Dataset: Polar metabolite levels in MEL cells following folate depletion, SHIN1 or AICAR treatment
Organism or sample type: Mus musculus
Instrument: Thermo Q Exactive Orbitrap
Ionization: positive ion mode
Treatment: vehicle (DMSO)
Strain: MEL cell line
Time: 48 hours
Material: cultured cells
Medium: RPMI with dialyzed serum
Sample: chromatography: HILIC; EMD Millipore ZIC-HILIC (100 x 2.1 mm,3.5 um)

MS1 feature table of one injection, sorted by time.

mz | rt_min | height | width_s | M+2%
345.070 | 7.05 | 2.5e5 | 23 | -
214.119 | 7.05 | 2.4e5 | 45 | -
296.149 | 7.07 | 2.6e5 | 10 | -
118.050 | 7.09 | 1.6e6 | 16 | -
158.043 | 7.09 | 6.9e5 | 12 | -
240.034 | 7.09 | 5.7e5 | 15 | -
260.124 | 7.13 | 5.5e5 | 21 | -
271.128 | 7.13 | 3.2e5 | 14 | -
286.662 | 7.15 | 2.2e5 | 6 | -
144.066 | 7.17 | 1.7e6 | 16 | -
231.145 | 7.17 | 1.1e6 | 16 | -
122.081 | 7.17 | 6.1e5 | 9 | -
129.139 | 7.17 | 4.9e5 | 29 | -
124.087 | 7.17 | 4.8e5 | 21 | -
168.077 | 7.17 | 4.1e5 | 12 | -
203.223 | 7.17 | 2.9e5 | 18 | -
198.088 | 7.17 | 2.5e5 | 12 | -
168.069 | 7.21 | 1.6e6 | 27 | -
181.029 | 7.21 | 1.1e6 | 24 | -
219.098 | 7.21 | 1.0e6 | 16 | -
140.002 | 7.21 | 8.0e5 | 26 | -
188.176 | 7.21 | 6.8e5 | 51 | -
158.166 | 7.21 | 5.0e5 | 43 | -
124.025 | 7.21 | 4.8e5 | 29 | -
291.071 | 7.21 | 4.6e5 | 14 | -
446.135 | 7.21 | 3.4e5 | 10 | -
361.125 | 7.21 | 2.4e5 | 17 | -
284.077 | 7.24 | 1.8e6 | 7 | -
331.064 | 7.24 | 1.7e6 | 8 | -
239.106 | 7.24 | 1.3e6 | 11 | -
275.124 | 7.24 | 5.1e5 | 9 | -
243.098 | 7.24 | 4.9e5 | 11 | -
354.170 | 7.24 | 4.8e5 | 7 | -
142.035 | 7.24 | 4.7e5 | 30 | -
183.029 | 7.24 | 3.9e5 | 14 | -
72.081 | 7.24 | 3.1e5 | 18 | -
310.114 | 7.26 | 1.2e6 | 9 | 16
293.075 | 7.26 | 7.4e5 | 8 | -
359.059 | 7.26 | 3.2e5 | 9 | -
371.193 | 7.26 | 3.0e5 | 8 | -
367.198 | 7.26 | 2.4e5 | 7 | -
139.051 | 7.28 | 1.8e6 | 11 | -
242.114 | 7.28 | 1.6e6 | 11 | -
187.108 | 7.28 | 1.5e6 | 11 | -
214.083 | 7.28 | 1.4e6 | 11 | -
289.103 | 7.28 | 1.4e6 | 7 | -
319.114 | 7.28 | 1.3e6 | 9 | -
193.083 | 7.28 | 1.3e6 | 9 | -
261.072 | 7.28 | 1.2e6 | 18 | -
234.061 | 7.28 | 1.1e6 | 11 | -
352.124 | 7.28 | 1.1e6 | 7 | -
305.098 | 7.28 | 8.8e5 | 9 | -
252.072 | 7.28 | 8.6e5 | 8 | -
200.017 | 7.28 | 8.6e5 | 11 | -
266.087 | 7.28 | 8.0e5 | 9 | -
222.061 | 7.28 | 7.9e5 | 9 | -
123.097 | 7.28 | 7.7e5 | 14 | -
333.093 | 7.28 | 7.5e5 | 9 | -
202.035 | 7.28 | 7.1e5 | 7 | -
283.133 | 7.28 | 7.0e5 | 22 | -
164.056 | 7.28 | 6.5e5 | 11 | -
213.087 | 7.28 | 6.2e5 | 21 | -
170.093 | 7.28 | 5.9e5 | 11 | -
296.098 | 7.28 | 5.8e5 | 7 | -
245.077 | 7.28 | 5.8e5 | 14 | -
233.077 | 7.28 | 5.5e5 | 14 | -
188.056 | 7.28 | 5.1e5 | 9 | -
304.151 | 7.28 | 4.9e5 | 8 | -
324.093 | 7.28 | 4.9e5 | 9 | -
298.114 | 7.28 | 4.8e5 | 6 | -
277.103 | 7.28 | 4.8e5 | 9 | -
335.109 | 7.28 | 4.7e5 | 9 | -
134.045 | 7.28 | 4.7e5 | 14 | -
259.093 | 7.28 | 4.7e5 | 10 | -
219.062 | 7.28 | 4.7e5 | 11 | -
320.146 | 7.28 | 4.5e5 | 8 | -
346.077 | 7.28 | 4.4e5 | 9 | -
221.077 | 7.28 | 4.4e5 | 14 | -
199.072 | 7.28 | 4.4e5 | 14 | -
257.077 | 7.28 | 4.2e5 | 8 | -
362.072 | 7.28 | 4.2e5 | 6 | -
291.083 | 7.28 | 4.0e5 | 11 | -
261.145 | 7.28 | 3.9e5 | 8 | -
274.054 | 7.28 | 3.9e5 | 6 | -
176.038 | 7.28 | 3.8e5 | 9 | -
262.056 | 7.28 | 3.8e5 | 9 | -
288.071 | 7.28 | 3.7e5 | 9 | -
191.067 | 7.28 | 3.7e5 | 14 | -
109.040 | 7.28 | 3.6e5 | 9 | -
301.128 | 7.28 | 3.5e5 | 5 | -
456.207 | 7.28 | 3.4e5 | 7 | -
344.060 | 7.28 | 3.3e5 | 8 | 74
301.103 | 7.28 | 3.3e5 | 10 | -
455.214 | 7.28 | 3.3e5 | 7 | -
339.103 | 7.28 | 3.2e5 | 7 | -
345.046 | 7.28 | 3.1e5 | 5 | -
373.125 | 7.28 | 3.1e5 | 8 | -
411.125 | 7.28 | 3.1e5 | 7 | -
334.114 | 7.28 | 3.0e5 | 6 | -
392.083 | 7.28 | 2.9e5 | 7 | -
326.109 | 7.28 | 2.9e5 | 9 | -
316.103 | 7.28 | 2.8e5 | 6 | -
276.072 | 7.28 | 2.8e5 | 11 | -
338.108 | 7.28 | 2.8e5 | 10 | -
342.103 | 7.28 | 2.7e5 | 9 | -
308.098 | 7.28 | 2.6e5 | 9 | -
364.088 | 7.28 | 2.6e5 | 9 | -
333.130 | 7.28 | 2.6e5 | 10 | -
491.218 | 7.28 | 2.6e5 | 7 | -
142.050 | 7.28 | 2.5e5 | 11 | -
315.082 | 7.28 | 2.5e5 | 10 | -
376.135 | 7.28 | 2.5e5 | 10 | -
353.119 | 7.28 | 2.5e5 | 7 | -
460.109 | 7.28 | 2.5e5 | 5 | -
292.067 | 7.28 | 2.4e5 | 8 | -
273.108 | 7.28 | 2.4e5 | 10 | -
396.114 | 7.28 | 2.3e5 | 8 | -
319.077 | 7.28 | 2.3e5 | 11 | -
200.103 | 7.28 | 2.3e5 | 20 | -
327.143 | 7.28 | 2.3e5 | 5 | -
374.107 | 7.28 | 2.3e5 | 7 | -
227.103 | 7.28 | 2.2e5 | 11 | -
216.087 | 7.28 | 2.1e5 | 16 | -
301.067 | 7.28 | 2.1e5 | 6 | -
312.093 | 7.28 | 2.1e5 | 8 | -
424.146 | 7.30 | 8.2e5 | 8 | -
287.088 | 7.30 | 7.8e5 | 9 | -
367.135 | 7.30 | 5.7e5 | 8 | -
286.104 | 7.30 | 3.9e5 | 9 | -
282.082 | 7.30 | 3.2e5 | 8 | -
375.103 | 7.30 | 2.9e5 | 7 | -
424.109 | 7.30 | 2.9e5 | 10 | -
467.188 | 7.30 | 2.6e5 | 9 | -
363.104 | 7.30 | 2.5e5 | 10 | -
317.098 | 7.30 | 2.2e5 | 11 | -
244.094 | 7.32 | 1.4e6 | 11 | -
116.076 | 7.32 | 1.4e6 | 9 | -
171.040 | 7.32 | 1.2e6 | 14 | -
194.049 | 7.32 | 1.1e6 | 14 | -
205.082 | 7.32 | 1.1e6 | 9 | -
158.045 | 7.32 | 1.0e6 | 14 | -
247.043 | 7.32 | 1.0e6 | 9 | -
206.066 | 7.32 | 9.9e5 | 11 | -
116.064 | 7.32 | 9.5e5 | 14 | -
294.082 | 7.32 | 8.6e5 | 9 | -
207.050 | 7.32 | 6.5e5 | 9 | -
171.029 | 7.32 | 6.2e5 | 11 | -
185.080 | 7.32 | 6.2e5 | 7 | -
208.082 | 7.32 | 5.6e5 | 11 | -
215.067 | 7.32 | 5.2e5 | 16 | -
220.045 | 7.32 | 5.1e5 | 11 | -
250.092 | 7.32 | 4.3e5 | 14 | -
328.064 | 7.32 | 3.7e5 | 9 | -
170.045 | 7.32 | 3.7e5 | 9 | -
117.018 | 7.32 | 3.4e5 | 11 | -
130.022 | 7.32 | 3.1e5 | 9 | -
345.093 | 7.32 | 2.9e5 | 10 | -
319.066 | 7.32 | 2.7e5 | 11 | -
304.066 | 7.32 | 2.5e5 | 13 | -
272.089 | 7.32 | 2.4e5 | 8 | -
272.124 | 7.32 | 2.4e5 | 8 | -
273.072 | 7.32 | 2.4e5 | 19 | -
160.024 | 7.36 | 1.7e6 | 14 | -
178.035 | 7.36 | 1.3e6 | 14 | -
116.104 | 7.36 | 1.3e6 | 18 | -
111.019 | 7.36 | 1.0e6 | 9 | -
116.038 | 7.36 | 9.2e5 | 11 | -
224.113 | 7.36 | 6.5e5 | 9 | -
241.117 | 7.36 | 6.2e5 | 18 | -
293.098 | 7.36 | 6.2e5 | 10 | -
434.129 | 7.36 | 5.2e5 | 8 | -
122.088 | 7.36 | 5.0e5 | 9 | -
290.135 | 7.36 | 4.3e5 | 8 | -
214.071 | 7.36 | 3.4e5 | 14 | -
474.124 | 7.36 | 3.1e5 | 11 | -
437.104 | 7.36 | 3.0e5 | 6 | -
174.077 | 7.36 | 3.0e5 | 55 | -
440.141 | 7.36 | 2.9e5 | 9 | -
187.024 | 7.36 | 2.8e5 | 11 | -
392.119 | 7.36 | 2.5e5 | 9 | -
256.046 | 7.36 | 2.4e5 | 9 | -
256.093 | 7.36 | 2.1e5 | 9 | -
243.061 | 7.36 | 2.1e5 | 11 | -
421.146 | 7.38 | 7.6e5 | 8 | -
331.077 | 7.38 | 7.2e5 | 10 | -
348.104 | 7.40 | 7.6e5 | 9 | 18
446.141 | 7.40 | 5.5e5 | 7 | -
217.119 | 7.40 | 4.4e5 | 21 | -
124.089 | 7.40 | 3.6e5 | 14 | -
359.072 | 7.40 | 3.2e5 | 13 | -
155.045 | 7.40 | 2.9e5 | 18 | -
257.149 | 7.40 | 2.6e5 | 18 | -
264.072 | 7.40 | 2.6e5 | 14 | -
372.056 | 7.40 | 2.6e5 | 9 | -
353.060 | 7.40 | 2.5e5 | 9 | -
276.119 | 7.40 | 2.2e5 | 9 | -
427.159 | 7.40 | 2.1e5 | 7 | -
337.161 | 7.41 | 7.2e5 | 18 | -
231.134 | 7.43 | 1.5e6 | 16 | -
116.037 | 7.43 | 1.3e6 | 9 | -
